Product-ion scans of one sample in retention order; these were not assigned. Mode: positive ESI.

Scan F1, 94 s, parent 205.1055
{"peakList": [[188.074,218],[171.065,40],[170.063,207],[162.059,72],[160.078,34],[159.095,214],[155.061,58],[147.065,41],[146.064,999],[145.087,40],[144.085,479],[144.046,43],[143.076,492],[142.069,253],[133.089,34],[132.084,314],[130.068,213],[119.071,53],[118.069,891],[117.061,110],[115.058,168],[91.058,74]]}

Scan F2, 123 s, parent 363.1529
{"peakList": [[305.095,166],[304.096,999],[279.118,59],[278.117,416],[260.105,332],[205.098,81],[176.071,58],[150.057,128],[141.067,50],[140.076,50],[113.072,50],[110.075,47],[86.038,177]]}

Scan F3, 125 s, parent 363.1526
{"peakList": [[305.096,75],[304.095,999],[279.122,53],[278.118,426],[276.104,89],[260.105,316],[232.112,118],[216.072,47],[205.098,80],[150.058,56],[144.085,53],[111.058,65],[86.040,212]]}

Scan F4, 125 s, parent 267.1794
{"peakList": [[251.148,54],[250.146,157],[179.077,52],[138.066,56],[137.064,999],[131.003,45],[120.086,110],[72.085,92]]}

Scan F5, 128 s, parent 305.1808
{"peakList": [[285.183,62],[266.187,107],[264.209,183],[262.195,70],[259.170,107],[221.164,67],[158.120,68],[158.062,53],[146.084,345],[137.111,217],[132.105,66],[128.073,76],[126.095,206],[100.080,999],[84.085,70],[82.071,64]]}

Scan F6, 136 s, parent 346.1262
{"peakList": [[327.121,63],[302.127,55],[286.102,151],[285.101,999],[284.116,72],[259.117,57],[257.104,104],[242.096,140],[232.112,58],[232.082,57],[231.080,119],[190.062,61],[152.045,56],[150.059,90],[147.058,66],[136.078,88],[132.048,318],[130.055,54],[112.054,93],[105.059,90],[86.102,95],[84.085,55]]}

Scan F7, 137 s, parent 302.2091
{"peakList": [[175.124,48],[156.067,82],[152.074,49],[146.085,436],[145.099,87],[132.105,164],[128.110,93],[128.076,56],[123.119,125],[110.072,110],[103.099,49],[102.096,217],[100.080,999],[86.102,233],[84.086,87],[84.049,106],[82.069,61],[81.074,51],[72.083,67]]}

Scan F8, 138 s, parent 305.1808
{"peakList": [[266.189,55],[264.208,104],[262.191,28],[259.167,92],[241.158,29],[221.168,85],[169.136,34],[156.072,41],[146.084,353],[145.101,29],[137.111,174],[132.105,64],[130.088,31],[128.072,45],[116.076,24],[110.072,36],[101.082,51],[100.080,999],[86.101,74],[84.085,49],[82.070,43],[72.086,48]]}

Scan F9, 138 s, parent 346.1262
{"peakList": [[327.116,67],[303.122,69],[302.124,169],[286.101,117],[285.100,999],[284.115,126],[259.122,71],[257.105,211],[242.096,168],[231.079,190],[194.069,73],[190.062,78],[152.049,66],[151.063,109],[150.059,255],[147.058,92],[136.080,89],[132.048,370],[130.089,67],[112.054,231],[110.075,66],[84.086,69]]}

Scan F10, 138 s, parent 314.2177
{"peakList": [[295.169,59],[270.223,64],[269.219,50],[269.192,61],[268.203,484],[253.194,49],[240.188,94],[173.066,61],[171.081,48],[167.079,61],[156.080,390],[116.075,52],[112.091,64],[110.075,999],[95.064,150],[84.085,64]]}

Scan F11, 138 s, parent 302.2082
{"peakList": [[287.161,48],[259.166,99],[233.149,44],[213.162,50],[169.137,46],[162.059,45],[158.118,48],[156.069,40],[146.085,322],[145.102,70],[142.090,41],[132.107,80],[130.089,100],[129.105,82],[126.097,57],[123.120,66],[112.115,58],[102.095,332],[100.080,999],[86.100,168],[84.084,79],[82.069,115]]}

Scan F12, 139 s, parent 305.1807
{"peakList": [[266.187,42],[264.208,109],[259.167,57],[241.155,23],[221.168,59],[215.142,23],[213.164,25],[169.136,40],[158.120,25],[156.071,46],[146.085,337],[137.111,152],[132.105,75],[128.074,36],[112.079,20],[101.082,38],[100.080,999],[86.100,77],[84.085,60],[84.048,24],[82.070,71]]}

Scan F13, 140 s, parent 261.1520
{"peakList": [[188.073,370],[171.066,121],[170.062,999],[159.094,104],[146.062,60],[145.080,55],[144.085,124],[142.068,295],[130.068,70],[120.089,43],[117.060,51],[115.058,54],[91.059,58],[86.097,48],[84.086,61],[84.048,45]]}

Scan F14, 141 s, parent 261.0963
{"peakList": [[189.073,46],[188.073,367],[171.065,74],[170.063,999],[160.080,51],[159.094,58],[146.062,66],[145.078,38],[144.083,106],[142.069,363],[132.084,53],[130.067,48],[120.082,35],[118.068,92],[86.102,39],[84.085,68]]}

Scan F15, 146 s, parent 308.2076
{"peakList": [[290.187,42],[267.193,48],[266.188,320],[265.210,71],[264.209,640],[262.194,182],[246.199,29],[222.200,86],[222.170,59],[221.167,367],[220.183,84],[205.171,54],[150.120,28],[146.084,30],[138.113,81],[137.110,999],[130.091,30],[128.111,35],[110.075,82],[100.080,89],[86.101,57],[84.086,58]]}

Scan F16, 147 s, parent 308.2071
{"peakList": [[290.187,30],[267.190,36],[266.189,309],[265.213,80],[264.209,646],[263.197,39],[262.193,154],[246.198,43],[222.198,49],[222.170,48],[221.167,368],[220.183,100],[205.172,55],[203.157,32],[163.128,32],[138.114,71],[137.111,999],[136.104,24],[110.074,29],[100.079,21],[86.101,30],[84.084,30]]}

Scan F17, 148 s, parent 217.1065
{"peakList": [[171.091,38],[169.080,99],[154.124,160],[145.089,147],[144.084,999],[144.058,44],[143.076,162],[130.065,54],[118.068,44],[117.065,39]]}

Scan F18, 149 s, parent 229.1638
{"peakList": [[210.080,93],[201.048,71],[164.077,61],[163.078,154],[151.047,52],[150.067,101],[149.063,529],[141.107,68],[135.084,104],[124.055,49],[123.049,381],[121.067,164],[116.074,999],[110.071,104],[107.052,125],[103.058,91],[95.088,52],[86.101,647],[81.075,99],[72.085,442],[70.071,513],[69.076,52]]}

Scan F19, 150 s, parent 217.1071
{"peakList": [[172.135,50],[169.078,102],[155.063,41],[154.127,186],[145.085,54],[144.085,999],[143.076,76],[130.069,62],[117.071,34],[74.031,36]]}

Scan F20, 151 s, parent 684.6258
{"peakList": [[523.247,72],[502.719,78],[307.161,166],[306.158,999],[292.138,85],[290.173,89],[284.058,94],[263.055,72],[262.167,140],[215.142,153],[201.125,112],[187.147,238],[186.078,172],[173.133,136],[168.068,128],[165.077,133],[162.116,72],[144.106,81],[144.069,83],[138.058,327],[129.056,164],[126.059,89]]}

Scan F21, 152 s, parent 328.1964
{"peakList": [[302.131,54],[284.199,77],[283.182,137],[282.185,999],[267.174,75],[255.170,63],[254.167,62],[217.120,71],[213.127,134],[189.129,46],[162.059,57],[156.080,109],[138.069,54],[137.066,71],[136.079,61],[132.106,51],[115.093,52],[110.075,671],[95.064,128],[86.103,59],[84.085,138],[83.064,59]]}

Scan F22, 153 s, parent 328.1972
{"peakList": [[284.193,61],[283.182,168],[282.183,999],[267.176,93],[254.164,105],[229.158,52],[217.122,52],[213.124,73],[165.106,59],[162.058,53],[156.080,166],[138.064,55],[137.067,54],[136.075,56],[129.106,62],[116.075,92],[111.078,64],[110.074,655],[95.063,149],[86.101,78],[84.085,160],[70.066,77]]}

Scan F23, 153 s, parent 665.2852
{"peakList": [[523.251,82],[307.162,164],[306.156,999],[292.142,182],[284.055,141],[274.133,88],[263.058,66],[262.168,258],[233.151,203],[230.144,51],[219.136,182],[186.079,276],[173.130,57],[168.068,202],[165.080,206],[162.116,54],[144.104,66],[144.067,95],[138.059,469],[132.107,106],[129.058,146],[126.058,205]]}

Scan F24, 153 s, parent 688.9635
{"peakList": [[583.749,71],[523.244,117],[503.214,76],[502.720,92],[314.074,58],[307.156,103],[306.158,999],[284.054,85],[263.053,48],[262.169,166],[215.142,259],[212.133,47],[201.125,55],[187.147,436],[186.077,190],[173.131,99],[168.070,155],[165.079,262],[162.115,58],[138.059,450],[129.058,99],[126.058,96]]}

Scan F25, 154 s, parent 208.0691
{"peakList": [[163.061,76],[162.058,999],[148.041,32],[144.047,289],[134.064,182],[116.053,133]]}

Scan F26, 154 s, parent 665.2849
{"peakList": [[523.248,74],[502.712,69],[448.125,71],[307.160,171],[306.156,999],[292.139,177],[284.052,70],[274.134,119],[262.169,238],[244.158,56],[233.155,273],[219.137,103],[187.146,70],[186.080,267],[168.068,108],[165.078,173],[162.113,68],[144.069,121],[139.062,62],[138.058,581],[129.059,285],[126.059,131]]}

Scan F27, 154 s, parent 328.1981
{"peakList": [[326.188,73],[300.039,53],[283.170,112],[282.183,999],[267.180,80],[266.113,61],[256.053,59],[213.127,149],[208.061,58],[162.058,149],[156.080,94],[152.074,52],[137.063,109],[136.080,95],[130.090,65],[116.074,70],[112.088,54],[110.075,657],[95.065,56],[86.101,111],[84.085,131],[70.071,79]]}

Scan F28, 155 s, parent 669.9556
{"peakList": [[523.249,100],[502.721,121],[307.161,198],[306.157,999],[284.053,118],[274.129,135],[263.056,89],[262.169,278],[234.154,110],[233.153,513],[208.066,163],[187.147,103],[186.082,192],[168.071,135],[165.080,209],[162.114,88],[144.069,149],[138.058,390],[132.106,78],[129.058,227],[126.058,145],[99.048,66]]}

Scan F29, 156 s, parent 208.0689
{"peakList": [[163.061,68],[162.058,999],[148.043,41],[144.048,267],[134.063,174],[116.053,128]]}

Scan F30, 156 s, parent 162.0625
{"peakList": [[154.044,33],[146.063,33],[145.052,80],[144.048,747],[135.065,22],[134.064,386],[133.055,91],[117.059,60],[116.053,999],[115.046,21],[107.052,76],[106.069,64],[105.056,42],[95.052,34],[91.058,41],[90.045,39],[89.043,350],[79.061,24]]}

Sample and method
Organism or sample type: Mus musculus
Mass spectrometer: impact
Method: LC-MS C18 positive ESI, maXis Impact
Material: feces
Time: day 35 post-infection
Latitude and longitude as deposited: 32.84 N, 117.26 W
Extract: 50% methanol
Treatment: Trypanosoma cruzi infection (CL+Luc)
Infection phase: post
Health: Chagas disease (infected)
Keywords: Chagas, fecal, Trypanosoma cruzi
